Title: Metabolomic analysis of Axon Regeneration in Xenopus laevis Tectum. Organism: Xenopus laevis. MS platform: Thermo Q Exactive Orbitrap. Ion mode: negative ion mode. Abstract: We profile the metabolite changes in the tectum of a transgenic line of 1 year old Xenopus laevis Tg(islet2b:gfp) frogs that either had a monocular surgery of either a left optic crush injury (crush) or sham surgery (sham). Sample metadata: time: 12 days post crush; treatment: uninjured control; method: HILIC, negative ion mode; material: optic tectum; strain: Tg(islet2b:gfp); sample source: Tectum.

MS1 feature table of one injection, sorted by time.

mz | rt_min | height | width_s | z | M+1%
135.970 | 6.12 | 1.5e4 | 4 | - | -
227.794 | 6.12 | 1.4e4 | 6 | - | -
178.977 | 6.17 | 9.3e4 | 3 | - | -
244.985 | 6.17 | 4.1e4 | 14 | 1 | 6
116.927 | 6.17 | 3.2e4 | 5 | - | -
352.073 | 6.17 | 2.0e4 | 3 | - | -
336.078 | 6.17 | 1.0e4 | 3 | - | -
344.979 | 6.17 | 1.0e4 | 13 | - | -
136.862 | 6.19 | 1.9e5 | 5 | - | -
162.982 | 6.19 | 7.4e4 | 4 | - | -
84.989 | 6.19 | 1.2e4 | 5 | - | -
126.880 | 6.22 | 1.3e5 | 3 | - | -
146.938 | 6.22 | 9.5e4 | 4 | - | -
123.901 | 6.22 | 8.1e4 | 7 | - | -
128.877 | 6.22 | 7.6e4 | 4 | - | -
235.084 | 6.22 | 7.3e4 | 14 | - | -
155.873 | 6.22 | 6.8e4 | 3 | - | -
166.832 | 6.22 | 5.4e4 | 3 | - | -
204.944 | 6.22 | 5.4e4 | 5 | - | -
221.800 | 6.22 | 4.7e4 | 6 | - | -
187.861 | 6.22 | 4.5e4 | 4 | - | -
223.798 | 6.22 | 4.3e4 | 4 | - | -
168.875 | 6.22 | 3.9e4 | 4 | - | -
125.899 | 6.22 | 3.9e4 | 7 | - | -
178.815 | 6.22 | 3.4e4 | 5 | - | -
248.887 | 6.22 | 3.2e4 | 7 | - | -
189.858 | 6.22 | 3.2e4 | 4 | - | -
125.898 | 6.22 | 2.7e4 | 7 | - | -
225.796 | 6.22 | 2.4e4 | 6 | 1 | 26
215.868 | 6.22 | 2.1e4 | 4 | - | -
336.859 | 6.22 | 2.0e4 | 4 | - | -
171.871 | 6.22 | 1.9e4 | 5 | - | -
238.858 | 6.22 | 1.7e4 | 4 | - | -
197.889 | 6.22 | 1.6e4 | 4 | - | -
142.896 | 6.22 | 1.6e4 | 8 | - | -
159.878 | 6.22 | 1.5e4 | 6 | - | -
217.865 | 6.22 | 1.4e4 | 4 | - | -
114.016 | 6.22 | 1.3e4 | 8 | - | -
274.890 | 6.22 | 1.3e4 | 8 | - | -
130.874 | 6.22 | 1.1e4 | 6 | - | -
240.855 | 6.22 | 1.0e4 | 5 | - | -
145.941 | 6.22 | 9.3e3 | 7 | - | -
180.899 | 6.24 | 2.4e5 | 5 | 1 | 2
138.859 | 6.24 | 2.0e5 | 6 | - | -
189.931 | 6.24 | 5.2e4 | 7 | - | -
258.916 | 6.24 | 4.6e4 | 7 | - | -
158.846 | 6.24 | 3.3e4 | 3 | - | -
188.933 | 6.24 | 2.7e4 | 5 | - | -
179.902 | 6.24 | 1.7e4 | 8 | - | -
194.915 | 6.24 | 1.6e4 | 6 | - | -
178.904 | 6.24 | 1.4e4 | 5 | - | -
224.803 | 6.24 | 1.3e4 | 5 | - | -
181.899 | 6.24 | 1.2e4 | 7 | - | -
127.896 | 6.24 | 1.0e4 | 8 | - | -
286.081 | 6.26 | 3.1e5 | 12 | 1 | 14
82.953 | 6.26 | 6.9e4 | 6 | - | -
148.007 | 6.26 | 4.5e4 | 12 | - | -
105.018 | 6.26 | 2.5e4 | 8 | - | -
172.091 | 6.26 | 1.3e4 | 13 | - | -
386.075 | 6.26 | 1.1e4 | 10 | - | -
104.953 | 6.26 | 1.1e4 | 4 | - | -
305.964 | 6.26 | 9.8e3 | 8 | - | -
136.861 | 6.28 | 1.4e5 | 8 | - | -
155.873 | 6.28 | 1.0e5 | 4 | - | -
84.950 | 6.28 | 2.2e4 | 14 | - | -
328.128 | 6.28 | 1.6e4 | 14 | 1 | 21
421.227 | 6.28 | 1.0e4 | 13 | 1 | 37
134.865 | 6.29 | 2.1e5 | 10 | - | -
80.974 | 6.29 | 1.8e5 | 17 | - | -
215.033 | 6.29 | 1.4e5 | 7 | 1 | 7
231.082 | 6.29 | 9.4e4 | 9 | - | -
82.971 | 6.29 | 7.1e4 | 15 | - | -
157.872 | 6.29 | 3.0e4 | 9 | - | -
299.070 | 6.29 | 1.3e4 | 10 | - | -
282.038 | 6.29 | 1.2e4 | 9 | - | -
244.096 | 6.29 | 1.2e4 | 9 | - | -
218.093 | 6.31 | 3.1e5 | 13 | 1 | 11
225.061 | 6.31 | 1.4e5 | 7 | 1 | 8
89.023 | 6.31 | 1.4e5 | 10 | 1 | 4
128.959 | 6.31 | 9.5e4 | 8 | - | -
196.072 | 6.31 | 9.4e4 | 4 | 1 | 13
221.053 | 6.31 | 8.4e4 | 9 | - | -
214.135 | 6.31 | 8.4e4 | 12 | 1 | 12
186.103 | 6.31 | 7.8e4 | 12 | 1 | 11
200.119 | 6.31 | 6.5e4 | 13 | 1 | 13
256.050 | 6.31 | 6.3e4 | 17 | - | -
179.056 | 6.31 | 5.9e4 | 5 | 1 | 6
269.088 | 6.31 | 4.9e4 | 6 | 1 | 9
157.011 | 6.31 | 4.3e4 | 9 | - | -
173.084 | 6.31 | 3.4e4 | 12 | 1 | 11
275.108 | 6.31 | 3.0e4 | 5 | - | -
223.050 | 6.31 | 2.9e4 | 7 | - | -
293.049 | 6.31 | 2.8e4 | 10 | 1 | 7
250.112 | 6.31 | 2.8e4 | 12 | 1 | 16
185.076 | 6.31 | 2.7e4 | 7 | - | -
255.072 | 6.31 | 2.6e4 | 7 | - | -
128.034 | 6.31 | 2.5e4 | 9 | - | -
196.947 | 6.31 | 2.3e4 | 10 | - | -
245.043 | 6.31 | 2.2e4 | 10 | 1 | 9
206.013 | 6.31 | 2.2e4 | 13 | - | -
157.870 | 6.31 | 2.0e4 | 9 | - | -
258.047 | 6.31 | 1.9e4 | 19 | 1 | 11
236.096 | 6.31 | 1.8e4 | 12 | 1 | 15
222.080 | 6.31 | 1.8e4 | 13 | 1 | 17
174.955 | 6.31 | 1.6e4 | 13 | - | -
254.125 | 6.31 | 1.5e4 | 9 | - | -
159.869 | 6.31 | 1.3e4 | 4 | - | -
156.056 | 6.31 | 1.3e4 | 8 | - | -
129.975 | 6.31 | 1.2e4 | 9 | - | -
299.099 | 6.31 | 1.2e4 | 5 | - | -
232.109 | 6.31 | 1.1e4 | 10 | - | -
150.941 | 6.31 | 1.1e4 | 10 | - | -
182.022 | 6.31 | 1.0e4 | 12 | - | -
192.051 | 6.31 | 9.5e3 | 9 | - | -
264.136 | 6.31 | 9.4e3 | 9 | - | -
134.046 | 6.31 | 9.3e3 | 4 | - | -
180.973 | 6.33 | 8.2e4 | 9 | 1 | 4
248.961 | 6.33 | 2.9e4 | 9 | - | -
254.763 | 6.33 | 1.9e4 | 7 | - | -
118.930 | 6.33 | 1.8e4 | 14 | - | -
170.944 | 6.33 | 1.8e4 | 10 | - | -
116.927 | 6.33 | 1.7e4 | 4 | - | -
264.935 | 6.33 | 1.6e4 | 8 | - | -
222.790 | 6.33 | 1.3e4 | 8 | - | -
238.932 | 6.33 | 1.2e4 | 7 | - | -
218.963 | 6.35 | 3.5e4 | 9 | - | -
208.934 | 6.35 | 1.5e4 | 12 | - | -
102.956 | 6.36 | 5.3e4 | 12 | - | -
130.061 | 6.36 | 2.3e4 | 8 | - | -
104.953 | 6.36 | 2.1e4 | 9 | - | -
105.018 | 6.36 | 2.1e4 | 4 | - | -
172.957 | 6.36 | 1.2e4 | 5 | - | -
128.959 | 6.38 | 6.2e4 | 3 | - | -
262.120 | 6.38 | 4.6e4 | 8 | - | -
381.161 | 6.38 | 3.8e4 | 14 | 1 | 19
135.029 | 6.38 | 2.1e4 | 8 | - | -
221.012 | 6.38 | 1.3e4 | 12 | - | -
191.019 | 6.38 | 1.0e4 | 14 | - | -
264.060 | 6.40 | 1.4e4 | 10 | 1 | 14
215.033 | 6.43 | 3.2e4 | 6 | - | -
196.072 | 6.47 | 2.4e5 | 9 | - | -
243.968 | 6.47 | 2.2e5 | 6 | 1 | 7
180.972 | 6.47 | 2.6e4 | 3 | - | -
116.927 | 6.47 | 1.8e4 | 6 | - | -
128.959 | 6.47 | 1.5e4 | 6 | - | -
222.080 | 6.47 | 9.8e3 | 3 | - | -
131.915 | 6.49 | 4.2e4 | 3 | - | -
144.923 | 6.49 | 3.1e4 | 6 | - | -
244.968 | 6.49 | 2.2e4 | 4 | 1 | 14
187.941 | 6.49 | 1.8e4 | 3 | - | -
115.920 | 6.49 | 1.4e4 | 3 | - | -
241.974 | 6.49 | 1.2e4 | 4 | - | -
196.072 | 6.54 | 1.6e5 | 4 | - | -
160.841 | 6.54 | 4.4e4 | 3 | - | -
162.838 | 6.54 | 3.8e4 | 3 | - | -
190.928 | 6.54 | 2.7e4 | 3 | - | -
102.956 | 6.54 | 2.7e4 | 4 | - | -
164.835 | 6.54 | 1.3e4 | 4 | - | -
170.870 | 6.54 | 1.3e4 | 5 | - | -
180.899 | 6.54 | 1.2e4 | 3 | - | -
104.953 | 6.54 | 1.0e4 | 5 | - | -
132.867 | 6.55 | 2.5e5 | 5 | - | -
134.864 | 6.55 | 1.5e5 | 4 | - | -
134.865 | 6.55 | 1.0e5 | 4 | - | -
210.061 | 6.55 | 7.4e4 | 5 | - | -
136.862 | 6.55 | 7.2e4 | 5 | - | -
136.861 | 6.55 | 2.5e4 | 5 | - | -
155.873 | 6.55 | 1.4e4 | 5 | - | -
138.859 | 6.55 | 1.1e4 | 4 | - | -
135.970 | 6.55 | 1.1e4 | 5 | - | -
132.867 | 6.64 | 1.0e5 | 5 | - | -
80.974 | 6.64 | 3.8e4 | 7 | - | -
160.841 | 6.64 | 3.2e4 | 9 | - | -
190.928 | 6.64 | 1.3e4 | 4 | - | -
102.956 | 6.64 | 9.7e3 | 5 | - | -
91.002 | 6.66 | 3.5e5 | 5 | 1 | 2
180.972 | 6.66 | 3.4e4 | 7 | 1 | 3
162.838 | 6.66 | 3.0e4 | 8 | - | -
164.835 | 6.73 | 9.3e3 | 9 | - | -
248.961 | 6.82 | 1.5e4 | 16 | - | -
128.959 | 6.82 | 1.2e4 | 6 | - | -
180.972 | 6.83 | 3.2e4 | 5 | - | -
196.072 | 6.83 | 2.2e4 | 3 | - | -
82.971 | 6.83 | 1.9e4 | 7 | - | -
80.974 | 6.92 | 5.7e4 | 9 | - | -
102.956 | 6.92 | 2.6e4 | 4 | - | -
92.006 | 6.92 | 1.5e4 | 7 | - | -
128.958 | 6.92 | 1.3e4 | 4 | - | -
82.953 | 6.92 | 1.1e4 | 6 | - | -
180.972 | 6.94 | 3.5e4 | 4 | 1 | 4
112.984 | 6.96 | 1.9e5 | 3 | 1 | 3
172.087 | 6.96 | 3.8e4 | 12 | - | -
160.841 | 6.96 | 2.3e4 | 5 | - | -
162.838 | 6.96 | 2.0e4 | 5 | - | -
248.961 | 6.96 | 1.8e4 | 10 | - | -
196.072 | 6.96 | 1.7e4 | 5 | 1 | 11
128.959 | 6.96 | 1.4e4 | 6 | - | -
170.944 | 6.96 | 9.9e3 | 9 | - | -
102.956 | 6.97 | 2.6e4 | 9 | - | -
82.971 | 6.97 | 2.2e4 | 7 | - | -
91.002 | 7.03 | 3.7e5 | 6 | - | -
112.984 | 7.03 | 1.9e5 | 19 | - | -
91.002 | 7.20 | 3.2e5 | 3 | - | -
190.928 | 7.20 | 9.9e4 | 3 | - | -
160.841 | 7.20 | 8.8e4 | 3 | - | -
162.838 | 7.20 | 8.6e4 | 4 | - | -
170.870 | 7.20 | 4.1e4 | 4 | - | -
180.899 | 7.20 | 3.3e4 | 4 | - | -
172.867 | 7.20 | 3.0e4 | 5 | - | -
164.835 | 7.20 | 2.8e4 | 4 | - | -
258.916 | 7.20 | 2.2e4 | 4 | - | -
146.938 | 7.20 | 1.8e4 | 3 | - | -
132.867 | 7.20 | 1.5e4 | 4 | - | -
204.944 | 7.20 | 1.0e4 | 6 | - | -
182.896 | 7.20 | 9.4e3 | 8 | - | -
91.002 | 7.29 | 1.3e5 | 4 | 1 | 7
91.002 | 7.39 | 6.1e4 | 6 | - | -
80.974 | 7.43 | 2.9e4 | 3 | - | -
82.971 | 7.43 | 1.1e4 | 3 | - | -
180.972 | 7.43 | 9.3e3 | 3 | - | -
112.984 | 7.44 | 9.7e4 | 5 | - | -
160.841 | 7.44 | 3.1e4 | 5 | - | -
162.838 | 7.44 | 2.9e4 | 5 | - | -
172.087 | 7.44 | 2.3e4 | 5 | - | -
208.064 | 7.44 | 1.1e4 | 5 | - | -
170.870 | 7.44 | 9.9e3 | 9 | - | -
190.928 | 7.46 | 2.2e4 | 6 | - | -
80.974 | 7.53 | 1.9e4 | 4 | - | -
172.087 | 7.57 | 6.5e4 | 4 | 1 | 8
180.972 | 7.57 | 4.1e4 | 4 | - | -
190.928 | 7.57 | 3.8e4 | 4 | - | -
164.835 | 7.57 | 3.5e4 | 4 | - | -
132.867 | 7.57 | 3.3e4 | 4 | - | -
208.064 | 7.57 | 2.1e4 | 5 | - | -
248.961 | 7.57 | 2.0e4 | 4 | - | -
172.867 | 7.57 | 1.4e4 | 5 | - | -
174.955 | 7.57 | 1.3e4 | 4 | - | -
102.956 | 7.57 | 1.2e4 | 5 | - | -
258.916 | 7.57 | 1.2e4 | 5 | - | -
170.944 | 7.57 | 1.0e4 | 5 | - | -
316.948 | 7.57 | 9.4e3 | 4 | - | -
91.002 | 7.65 | 2.6e5 | 6 | - | -
162.838 | 7.65 | 4.6e4 | 4 | - | -
160.841 | 7.65 | 4.3e4 | 4 | - | -
132.867 | 7.65 | 1.9e4 | 5 | - | -
80.974 | 7.65 | 1.9e4 | 4 | - | -
164.835 | 7.65 | 1.5e4 | 5 | - | -
102.956 | 7.65 | 1.1e4 | 4 | - | -
112.984 | 7.83 | 1.4e5 | 10 | - | -
132.867 | 7.83 | 2.6e4 | 4 | - | -
180.972 | 7.83 | 2.3e4 | 4 | - | -
134.864 | 7.83 | 1.7e4 | 4 | - | -
91.002 | 7.85 | 5.9e4 | 5 | 1 | 7
162.838 | 7.90 | 1.8e5 | 3 | 1 | 3
134.864 | 7.90 | 3.4e4 | 7 | - | -
102.956 | 7.90 | 1.6e4 | 6 | - | -
112.984 | 7.92 | 2.6e5 | 6 | 1 | 2
80.974 | 7.92 | 8.0e4 | 3 | - | -
172.087 | 7.92 | 7.4e4 | 4 | 1 | 10
132.867 | 7.92 | 5.7e4 | 4 | - | -
208.064 | 7.92 | 3.8e4 | 4 | 1 | 9
82.971 | 7.92 | 2.6e4 | 2 | - | -
134.865 | 7.92 | 2.2e4 | 4 | - | -
170.870 | 7.92 | 1.7e4 | 4 | - | -
136.862 | 7.92 | 1.5e4 | 4 | - | -
248.961 | 7.92 | 1.4e4 | 4 | - | -
174.955 | 7.92 | 1.4e4 | 4 | - | -
96.959 | 7.92 | 1.3e4 | 3 | - | -
172.867 | 7.92 | 1.2e4 | 4 | - | -
158.846 | 7.92 | 1.1e4 | 6 | - | -
162.838 | 8.00 | 1.9e5 | 3 | - | -
160.841 | 8.00 | 1.9e5 | 3 | - | -
164.835 | 8.00 | 5.9e4 | 3 | - | -
132.867 | 8.00 | 3.5e4 | 4 | - | -
180.972 | 8.00 | 2.4e4 | 4 | - | -
134.864 | 8.00 | 2.2e4 | 4 | - | -
134.865 | 8.00 | 1.4e4 | 4 | - | -
158.846 | 8.00 | 1.2e4 | 4 | - | -
190.928 | 8.00 | 1.1e4 | 4 | - | -
170.870 | 8.00 | 9.6e3 | 4 | - | -
80.974 | 8.04 | 2.1e4 | 4 | - | -
160.841 | 8.09 | 1.4e5 | 4 | - | -
162.838 | 8.09 | 1.2e5 | 4 | - | -
80.974 | 8.09 | 2.8e4 | 3 | - | -
102.956 | 8.09 | 1.1e4 | 4 | - | -
134.864 | 8.13 | 1.2e4 | 4 | - | -
160.841 | 8.23 | 2.0e5 | 3 | - | -
164.835 | 8.23 | 6.0e4 | 3 | - | -
172.087 | 8.23 | 5.7e4 | 4 | - | -
180.972 | 8.23 | 3.5e4 | 4 | - | -
208.064 | 8.23 | 2.7e4 | 4 | - | -
248.961 | 8.23 | 1.7e4 | 4 | - | -
170.870 | 8.23 | 1.6e4 | 4 | - | -
82.971 | 8.23 | 1.3e4 | 3 | - | -
128.959 | 8.23 | 1.1e4 | 5 | - | -
172.867 | 8.23 | 1.0e4 | 5 | - | -
174.955 | 8.23 | 9.9e3 | 4 | - | -
170.944 | 8.23 | 9.3e3 | 4 | - | -
91.002 | 8.25 | 3.5e5 | 4 | 1 | 3
162.838 | 8.33 | 3.7e4 | 3 | - | -
80.974 | 8.33 | 3.2e4 | 4 | - | -
208.064 | 8.35 | 1.5e4 | 8 | 1 | 9
102.956 | 8.35 | 1.0e4 | 6 | - | -
160.841 | 8.37 | 1.1e5 | 3 | - | -
172.087 | 8.37 | 3.6e4 | 8 | - | -
164.835 | 8.37 | 3.2e4 | 6 | - | -
180.972 | 8.37 | 3.1e4 | 5 | - | -
132.867 | 8.37 | 2.6e4 | 3 | - | -
248.961 | 8.37 | 1.6e4 | 6 | - | -
174.955 | 8.37 | 1.2e4 | 6 | - | -
112.984 | 8.40 | 1.6e5 | 10 | - | -
170.870 | 8.40 | 1.1e4 | 6 | - | -
132.867 | 8.42 | 1.6e4 | 3 | - | -
158.978 | 8.42 | 1.1e4 | 10 | - | -
80.974 | 8.47 | 3.3e4 | 4 | - | -
82.971 | 8.47 | 1.4e4 | 4 | - | -
160.841 | 8.54 | 1.7e5 | 4 | 1 | 3
80.974 | 8.54 | 5.7e4 | 4 | - | -
132.867 | 8.54 | 3.3e4 | 5 | - | -
134.864 | 8.54 | 1.8e4 | 4 | - | -
105.018 | 8.54 | 1.8e4 | 6 | - | -
190.928 | 8.56 | 2.8e4 | 5 | - | -
248.961 | 8.56 | 2.4e4 | 6 | - | -
316.948 | 8.56 | 1.1e4 | 7 | - | -
170.833 | 8.56 | 1.0e4 | 8 | - | -
180.899 | 8.56 | 1.0e4 | 5 | - | -
180.972 | 8.58 | 4.3e4 | 3 | - | -
134.864 | 8.58 | 2.0e4 | 6 | - | -
162.838 | 8.67 | 2.3e5 | 4 | 1 | 2
112.984 | 8.67 | 2.3e5 | 9 | - | -
160.841 | 8.67 | 2.3e5 | 4 | - | -
172.087 | 8.67 | 5.2e4 | 4 | 1 | 10
132.867 | 8.67 | 4.4e4 | 4 | - | -
158.978 | 8.67 | 4.3e4 | 4 | 1 | 12
180.972 | 8.67 | 3.6e4 | 4 | - | -
190.928 | 8.67 | 3.5e4 | 4 | - | -
170.870 | 8.67 | 3.3e4 | 4 | - | -
134.864 | 8.67 | 2.9e4 | 4 | - | -
174.955 | 8.67 | 2.4e4 | 4 | - | -
172.867 | 8.67 | 2.3e4 | 4 | - | -
208.064 | 8.67 | 2.2e4 | 5 | 1 | 12
134.865 | 8.67 | 1.7e4 | 4 | - | -
226.966 | 8.67 | 1.4e4 | 4 | - | -
136.862 | 8.67 | 1.4e4 | 4 | - | -
158.846 | 8.67 | 1.3e4 | 4 | - | -
258.916 | 8.67 | 1.2e4 | 4 | - | -
170.833 | 8.67 | 9.9e3 | 4 | - | -
91.002 | 8.70 | 2.8e5 | 6 | - | -
162.838 | 8.79 | 2.9e4 | 3 | - | -
160.841 | 8.81 | 4.7e4 | 4 | - | -
170.870 | 8.81 | 2.4e4 | 4 | - | -
80.974 | 8.81 | 1.9e4 | 4 | - | -
172.867 | 8.81 | 1.6e4 | 4 | - | -
164.835 | 8.81 | 1.5e4 | 3 | - | -
180.972 | 8.81 | 1.3e4 | 4 | - | -
258.916 | 8.81 | 1.0e4 | 4 | - | -
190.928 | 8.93 | 4.2e4 | 4 | - | -
162.838 | 8.93 | 4.1e4 | 4 | - | -
160.841 | 8.93 | 4.0e4 | 4 | - | -
170.870 | 8.93 | 1.8e4 | 5 | - | -
180.899 | 8.93 | 1.6e4 | 7 | - | -
172.867 | 8.93 | 1.3e4 | 5 | - | -
112.984 | 8.98 | 3.6e4 | 4 | 1 | 11
190.928 | 9.02 | 9.2e4 | 4 | - | -
164.835 | 9.02 | 7.5e4 | 4 | - | -
170.870 | 9.02 | 6.0e4 | 5 | - | -
172.087 | 9.02 | 5.0e4 | 4 | - | -
132.867 | 9.02 | 4.6e4 | 4 | - | -
172.867 | 9.02 | 4.0e4 | 4 | - | -
180.899 | 9.02 | 3.3e4 | 5 | - | -
134.864 | 9.02 | 3.2e4 | 4 | - | -
180.972 | 9.02 | 2.5e4 | 4 | - | -
158.978 | 9.02 | 2.3e4 | 4 | - | -
258.916 | 9.02 | 2.1e4 | 7 | - | -
146.938 | 9.02 | 1.7e4 | 9 | - | -
158.846 | 9.02 | 1.6e4 | 8 | - | -
208.064 | 9.02 | 1.5e4 | 3 | - | -
174.955 | 9.02 | 1.2e4 | 6 | - | -
248.961 | 9.02 | 1.1e4 | 4 | - | -
136.862 | 9.02 | 1.1e4 | 6 | - | -
182.896 | 9.02 | 1.1e4 | 8 | - | -
160.841 | 9.08 | 1.5e5 | 4 | - | -
164.835 | 9.08 | 4.3e4 | 5 | - | -
190.928 | 9.08 | 2.3e4 | 5 | - | -
132.867 | 9.08 | 2.2e4 | 3 | - | -
158.978 | 9.08 | 1.7e4 | 4 | - | -
180.972 | 9.08 | 1.5e4 | 4 | - | -
208.064 | 9.08 | 1.4e4 | 4 | - | -
172.867 | 9.08 | 1.1e4 | 5 | - | -
190.928 | 9.19 | 1.3e4 | 4 | - | -
91.002 | 9.22 | 3.2e5 | 4 | - | -
160.841 | 9.22 | 1.9e5 | 5 | 1 | 3
112.984 | 9.22 | 1.4e5 | 3 | 1 | 2
164.835 | 9.22 | 5.8e4 | 5 | - | -
172.087 | 9.22 | 3.8e4 | 6 | 1 | 9
80.974 | 9.22 | 2.8e4 | 3 | - | -
132.867 | 9.22 | 2.2e4 | 5 | - | -
158.978 | 9.22 | 2.0e4 | 6 | 1 | 18
208.064 | 9.22 | 1.8e4 | 6 | - | -
180.972 | 9.22 | 1.8e4 | 5 | - | -
